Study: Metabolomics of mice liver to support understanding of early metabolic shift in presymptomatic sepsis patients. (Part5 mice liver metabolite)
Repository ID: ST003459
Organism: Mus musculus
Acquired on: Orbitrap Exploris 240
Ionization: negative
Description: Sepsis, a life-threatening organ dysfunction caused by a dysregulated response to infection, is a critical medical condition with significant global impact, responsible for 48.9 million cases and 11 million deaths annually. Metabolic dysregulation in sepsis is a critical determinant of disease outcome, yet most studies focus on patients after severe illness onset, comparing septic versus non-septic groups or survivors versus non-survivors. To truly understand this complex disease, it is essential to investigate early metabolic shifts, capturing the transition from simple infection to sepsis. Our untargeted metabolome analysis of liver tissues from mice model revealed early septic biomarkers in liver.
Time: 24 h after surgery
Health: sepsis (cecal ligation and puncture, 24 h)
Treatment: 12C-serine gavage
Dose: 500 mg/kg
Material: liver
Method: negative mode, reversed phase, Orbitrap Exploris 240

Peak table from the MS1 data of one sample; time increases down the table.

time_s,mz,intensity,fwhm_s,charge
560,260.917,4.3e4,118,-
560,314.848,3.6e4,4,-
560,556.719,3.5e4,17,-
560,274.960,3.3e4,12,-
560,550.799,3.1e4,9,-
560,324.908,3.0e4,4,-
560,394.818,2.9e4,4,-
561,132.923,4.5e4,14,-
561,624.755,3.4e4,19,-
561,146.884,3.0e4,9,-
562,327.906,3.8e4,18,-
562,756.741,3.4e4,5,-
562,182.902,3.2e4,18,-
562,728.810,3.1e4,4,-
562,411.880,5.7e4,12,-
562,594.838,3.5e4,7,-
562,214.880,3.4e4,9,-
562,488.808,2.8e4,3,-
563,102.933,9.6e4,7,-
563,690.750,4.5e4,6,-
563,330.827,3.4e4,8,-
563,518.831,3.4e4,6,-
564,402.867,5.4e4,62,-
564,321.872,3.4e4,15,-
564,355.849,2.9e4,14,-
565,361.167,6.9e4,3,-
565,378.157,5.4e4,4,-
565,794.085,5.1e4,9,-
565,204.897,4.1e4,13,-
565,248.922,3.3e4,17,-
565,223.902,1.1e5,21,-
565,529.147,5.6e4,7,-
565,429.155,4.7e4,3,-
565,384.874,4.6e4,14,-
565,330.899,4.0e4,10,-
565,554.168,3.9e4,7,-
565,176.949,3.8e4,5,-
565,187.098,3.4e4,33,-
565,179.903,2.8e4,14,-
566,461.159,1.3e5,7,-
